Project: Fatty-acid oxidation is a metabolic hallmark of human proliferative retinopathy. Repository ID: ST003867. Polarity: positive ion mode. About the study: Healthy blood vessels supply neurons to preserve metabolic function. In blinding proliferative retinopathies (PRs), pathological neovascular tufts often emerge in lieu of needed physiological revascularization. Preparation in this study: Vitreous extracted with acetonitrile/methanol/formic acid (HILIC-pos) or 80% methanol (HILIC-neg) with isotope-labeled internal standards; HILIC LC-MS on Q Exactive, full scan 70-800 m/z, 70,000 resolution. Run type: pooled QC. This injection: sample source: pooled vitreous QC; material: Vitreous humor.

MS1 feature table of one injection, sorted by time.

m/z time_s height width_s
182.058 445 9.2e4 4
337.114 445 1.1e6 4
429.172 445 7.1e5 3
407.190 445 6.5e5 3
210.053 445 5.1e5 4
88.076 445 4.7e5 2
310.202 445 3.2e5 3
372.883 445 9.3e4 6
270.124 445 8.1e4 3
188.071 446 1.4e6 3
402.234 446 9.0e5 3
304.895 446 4.3e5 9
288.218 446 3.5e5 3
473.089 446 1.4e5 4
385.208 446 1.3e5 2
236.907 446 1.1e5 9
289.090 446 9.3e4 3
124.112 446 8.2e4 5
182.986 447 1.2e6 3
451.216 447 5.5e5 3
285.101 447 3.3e5 4
173.079 447 1.8e5 7
473.198 447 1.6e5 3
217.105 447 1.3e5 7
286.090 447 1.0e5 4
446.261 447 1.0e6 3
118.086 447 2.6e5 2
144.982 448 8.0e5 4
328.161 448 4.6e5 4
333.116 448 3.6e5 4
377.080 448 1.9e5 4
172.095 448 1.1e5 6
72.081 448 1.4e6 2
421.107 448 6.5e5 3
445.068 448 2.4e5 4
70.065 448 1.3e5 4
311.134 448 9.8e4 4
123.092 448 8.5e4 7
489.094 449 7.3e5 3
557.082 449 1.3e5 3
185.165 449 8.5e4 4
372.187 449 1.5e6 4
126.137 449 1.1e6 2
490.287 449 7.9e5 3
377.143 449 7.7e5 4
399.125 449 2.9e5 4
495.242 449 2.5e5 3
355.161 449 1.6e5 4
179.064 449 8.4e4 42
80.131 450 1.6e6 2
465.133 450 2.2e5 5
533.121 450 1.7e5 4
637.964 450 1.2e5 4
421.169 450 9.2e5 4
501.989 450 4.3e5 5
230.038 450 4.2e5 5
434.001 450 3.4e5 5
443.151 450 2.5e5 3
569.976 450 1.5e5 6
399.187 450 1.0e5 3
705.951 450 8.0e4 6
102.128 451 2.7e5 8
573.062 451 2.6e5 4
437.087 451 2.3e5 4
505.075 451 2.3e5 4
366.013 451 1.9e5 5
508.161 451 1.6e5 3
641.050 451 1.0e5 4
307.981 451 8.7e4 5
447.042 451 8.3e4 4
202.181 452 1.1e6 2
286.202 452 8.3e5 4
301.112 452 6.8e5 4
448.223 452 3.9e5 3
440.173 452 3.6e5 3
644.136 452 1.7e5 3
576.149 452 1.6e5 3
79.125 452 1.5e5 5
238.088 452 1.4e5 6
516.211 452 1.4e5 4
239.993 452 1.2e5 4
88.112 452 1.2e5 6
723.260 452 1.1e5 3
584.199 452 1.1e5 4
169.094 452 9.5e4 5
518.116 452 9.0e4 3
309.162 452 5.3e5 4
141.066 452 1.9e5 4
581.113 452 1.8e5 4
652.186 452 1.8e5 3
456.273 452 1.6e5 4
513.125 452 1.5e5 5
445.137 452 1.4e5 5
317.212 452 1.2e5 4
173.081 452 8.7e4 21
125.130 453 2.1e5 5
314.000 453 8.2e4 6
465.196 453 4.0e5 4
385.200 453 3.9e5 4
534.314 453 3.3e5 4
442.051 453 1.2e5 6
139.964 453 1.1e5 14
151.085 453 9.3e4 5
487.178 453 8.7e4 4
460.240 454 1.3e6 4
510.039 454 1.6e5 6
178.024 454 1.1e5 7
102.128 454 9.8e5 4
148.097 454 4.3e5 5
228.196 454 8.5e4 15
509.159 454 8.0e4 4
192.061 455 1.6e5 4
328.036 455 9.4e4 4
176.067 455 1.1e5 4
148.087 455 9.5e4 16
130.159 456 3.4e5 85
226.069 456 2.0e5 4
172.095 456 1.2e5 6
144.982 456 1.1e6 8
250.178 456 1.9e5 13
162.076 456 9.9e4 32
504.266 457 8.2e5 4
83.061 457 5.0e5 49
202.069 457 3.2e5 3
300.108 457 2.0e5 3
509.222 457 2.0e5 4
180.990 457 1.6e5 14
141.959 457 1.7e6 3
166.087 457 1.3e5 8
159.970 458 2.4e5 13
164.930 458 2.2e5 3
578.340 458 1.3e5 4
142.948 458 1.2e5 3
242.926 458 8.7e5 3
446.889 458 1.3e5 2
378.901 458 1.3e5 2
316.082 458 8.7e4 2
242.043 458 8.0e4 4
106.086 459 3.1e5 3
106.951 459 2.0e5 3
174.938 459 1.8e5 3
266.152 459 1.7e5 5
180.904 459 1.0e5 3
258.900 459 7.8e5 6
124.923 459 7.7e5 2
548.293 459 1.7e5 5
193.999 459 1.2e5 7
410.849 459 1.1e5 3
494.811 459 9.2e4 3
148.061 459 9.2e4 4
208.884 460 7.3e5 2
230.141 460 8.9e4 29
260.186 460 3.1e5 4
196.878 460 2.1e5 9
569.222 460 1.4e5 4
426.823 461 2.0e5 6
321.132 461 1.2e5 7
112.896 461 1.1e5 5
189.053 461 8.4e4 12
190.912 461 1.6e6 6
118.123 461 4.3e5 5
126.921 461 2.0e5 4
201.089 461 1.1e5 8
342.862 461 9.5e4 8
296.814 461 8.9e4 4
336.843 461 8.1e4 7
458.771 462 1.2e6 3
542.733 462 1.0e6 3
212.852 462 7.5e5 5
442.797 462 7.4e5 4
526.759 462 6.3e5 4
374.810 462 4.9e5 3
358.836 462 4.8e5 5
294.844 462 3.5e5 3
174.896 462 3.2e5 6
210.883 462 2.2e5 4
510.785 462 2.0e5 6
376.808 462 1.7e5 3
214.850 462 1.5e5 5
360.834 462 1.4e5 4
610.720 462 1.4e5 4
252.046 462 1.3e5 6
626.694 462 1.3e5 3
694.682 462 1.2e5 3
546.729 462 1.2e5 3
462.767 462 1.0e5 3
612.718 462 9.4e4 3
710.656 462 8.3e4 4
352.817 463 2.8e5 5
268.855 463 2.2e5 5
277.106 463 1.2e5 7
79.990 463 1.1e5 5
778.644 463 1.1e5 4
233.079 463 1.3e5 8
179.983 464 4.4e5 5
102.055 464 4.3e5 3
265.924 464 2.5e5 4
363.901 464 2.2e5 4
349.885 464 2.1e5 4
255.064 464 8.2e4 9
166.951 464 8.0e4 13
167.074 464 3.7e5 4
562.329 464 3.3e5 4
279.939 464 2.4e5 5
104.071 464 2.2e5 5
212.843 464 1.7e5 4
524.373 464 1.2e5 4
333.911 465 1.6e5 5
106.050 465 1.5e6 4
74.060 465 9.8e5 5
130.087 465 8.0e5 5
180.004 465 6.1e5 5
165.988 465 5.3e5 4
88.039 465 2.1e5 5
347.927 465 1.6e5 5
429.241 465 1.1e5 26
214.085 465 9.1e4 13
88.112 466 2.0e5 5
331.953 466 8.7e4 6
196.869 466 8.2e4 8
560.313 467 1.1e5 4
150.014 467 9.5e4 5
280.155 467 8.9e4 4
164.030 467 8.0e4 7
266.139 468 1.4e5 4
208.134 468 2.3e5 4
150.078 468 1.8e5 4
304.102 468 1.5e5 4
188.069 469 1.6e5 4
115.087 469 1.3e5 5
131.064 469 9.2e4 5
150.113 469 6.4e5 5
172.095 469 1.7e5 4
262.085 469 1.2e5 4
104.107 470 2.2e5 5
164.129 470 1.6e5 5
123.056 470 3.2e5 4
255.098 470 2.1e5 4
534.297 471 5.7e5 4
217.107 471 5.5e5 5
149.993 471 1.4e6 3
301.942 471 4.1e5 5
496.341 471 4.0e5 4
285.968 471 3.9e5 6
317.916 471 2.8e5 4
518.323 471 1.5e5 4
86.060 471 1.3e5 6
233.955 471 1.1e5 4
249.929 471 1.1e5 4
344.985 472 8.5e5 4
276.997 472 2.7e5 4
360.959 472 2.7e5 4
292.971 472 1.1e5 4
134.019 472 1.3e6 5
329.011 472 9.2e5 4
372.053 472 2.5e5 4
261.023 472 2.1e5 4
388.027 472 1.7e5 3
313.037 473 4.0e5 4
356.079 473 2.1e5 4
245.049 473 1.2e5 4
141.959 474 1.7e6 12
245.054 474 4.0e5 5
269.994 474 2.2e5 5
102.092 474 1.5e5 41
304.213 474 1.4e5 5
146.118 475 4.2e5 4
318.192 475 1.5e5 4
100.076 475 6.2e5 30
86.909 475 1.6e5 5
180.904 475 1.1e5 16
162.149 475 9.1e4 4
84.911 476 4.8e5 5
98.512 476 1.3e5 21
217.108 476 5.0e5 4
242.926 476 3.5e5 9
113.964 476 3.1e5 20
241.204 476 1.0e5 4
166.123 476 9.9e4 4
139.964 477 1.4e5 29
224.012 477 8.3e4 30
100.076 477 7.3e5 9
90.977 477 1.8e5 14
154.991 477 1.5e5 21
132.066 478 5.2e5 5
120.004 479 1.6e5 4
151.951 479 1.4e5 5
135.978 479 8.9e4 4
608.314 479 1.3e5 6
213.039 479 8.6e4 4
142.948 479 8.1e4 15
90.092 480 9.7e5 5
110.060 480 1.5e5 6
158.964 480 1.4e5 9
76.039 480 1.3e5 4
164.930 480 1.3e5 12
175.083 480 1.2e5 4
255.979 480 9.2e4 4
141.001 480 8.2e5 38
149.024 480 7.8e5 39
217.108 480 6.1e5 3
138.055 480 5.1e5 4
116.107 480 4.3e5 5
622.294 480 1.6e5 6
226.952 481 3.8e5 9
146.082 481 5.8e5 4
155.082 481 9.2e4 4
244.155 482 6.9e5 4
217.108 482 5.8e5 8
177.025 482 3.2e5 5
192.999 482 2.8e5 3
208.973 482 1.9e5 4
144.983 483 1.5e6 21
222.989 483 1.2e6 9
427.080 483 2.7e5 3
443.054 483 1.4e5 2
224.987 483 1.4e5 10
595.132 483 1.3e5 2
327.016 483 1.3e5 3
131.118 483 1.0e6 4
114.092 483 9.9e5 23
133.061 483 8.6e5 6
513.128 483 5.0e5 2
529.102 483 2.3e5 3
345.077 483 2.0e5 3
681.180 483 1.8e5 2
361.050 483 1.3e5 5
697.154 483 1.0e5 4
214.085 483 9.8e4 21
101.071 484 7.9e5 2
528.148 484 5.5e5 8
87.055 484 1.6e5 9
200.129 484 1.2e5 5
375.066 485 1.4e6 7
168.006 485 4.3e5 2
155.043 485 2.7e5 6
337.110 485 2.2e5 6
242.023 485 6.9e5 6
559.092 485 4.4e5 6
706.154 485 2.2e5 5
186.030 485 1.9e5 4
727.144 485 1.8e5 6
538.103 485 1.4e5 5
168.006 486 6.1e5 3
166.087 486 3.3e5 18
553.073 486 2.3e5 6
231.146 486 2.0e5 3
268.984 486 1.9e5 8
129.066 486 1.7e5 6
80.050 486 1.1e5 3
148.074 486 5.4e5 4
171.077 486 5.3e5 5
170.056 486 5.2e5 4
347.066 486 4.6e5 5
721.125 486 3.9e5 6
391.040 486 3.6e5 7
193.059 486 2.5e5 4
135.102 486 2.1e5 101
532.122 486 1.9e5 6
124.037 486 1.8e5 5
147.279 486 1.2e5 4
331.093 486 1.1e5 5
682.161 486 8.6e4 3
169.309 486 8.5e4 4
787.208 486 8.5e4 5
353.075 486 8.4e4 4
524.136 486 8.4e4 5
146.875 486 8.4e4 3
695.195 487 1.0e6 7
711.169 487 7.6e5 6
369.048 487 6.4e5 5
106.086 487 5.2e5 5
544.122 487 2.9e5 7
304.176 487 2.7e5 4
102.055 487 2.2e5 5
110.020 487 1.7e5 42
545.116 487 1.4e5 6
377.064 487 1.2e5 6
376.070 487 1.2e5 7
402.183 487 1.0e5 9
611.170 487 9.8e4 7
521.127 487 9.7e4 3
561.090 487 8.0e4 3
537.099 487 6.7e5 6
311.000 487 1.4e5 8
737.098 487 9.1e4 5
554.076 487 8.3e4 3
705.151 488 8.6e5 6
97.969 488 1.4e5 27
385.022 488 1.2e5 5
479.051 488 1.2e5 7
689.178 488 1.1e5 5
130.054 488 8.9e4 7
723.125 488 8.9e4 7
219.007 488 8.4e4 5
616.147 488 7.9e4 6
141.001 488 7.4e5 6
360.096 488 2.8e5 7
707.151 488 2.2e5 6
128.071 488 1.1e5 4
